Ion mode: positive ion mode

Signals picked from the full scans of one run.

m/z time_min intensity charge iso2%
848.534 8.15 4.0e3 1 -
681.570 8.18 5.2e3 1 -
651.563 8.20 5.4e3 1 -
365.301 8.20 3.9e3 - -
383.203 8.22 7.8e3 - -
125.084 8.23 1.2e4 - -
719.626 8.23 1.1e4 1 15
734.566 8.23 4.1e3 - -
496.375 8.23 1.6e4 1 -
489.271 8.23 1.1e4 1 -
199.037 8.23 1.0e4 - -
473.523 8.23 4.1e3 - -
512.504 8.24 4.6e3 1 -
354.284 8.25 7.0e3 1 -
704.574 8.25 1.3e4 - -
489.361 8.26 7.1e3 - -
560.414 8.26 3.1e3 - -
494.564 8.27 7.8e3 1 -
445.337 8.28 3.8e3 - -
428.335 8.28 7.5e3 1 9
148.085 8.28 4.2e3 - -
472.362 8.29 6.7e3 - -
336.324 8.30 5.1e3 1 -
310.309 8.30 2.2e4 1 -
247.167 8.31 4.9e3 - -
516.387 8.31 4.5e3 1 -
460.271 8.31 3.1e3 - -
474.268 8.31 4.3e3 1 -
705.576 8.31 3.4e3 - -
118.122 8.32 7.1e3 - -
280.095 8.33 3.7e3 - -
194.154 8.34 1.6e4 - -
415.219 8.34 4.5e3 - -
610.576 8.34 3.8e3 1 -
217.107 8.34 7.4e3 - -
831.566 8.36 2.3e4 - -
425.213 8.36 4.6e3 - -
719.539 8.36 3.1e3 - -
284.295 8.37 4.0e3 - -
445.334 8.37 3.4e3 1 -
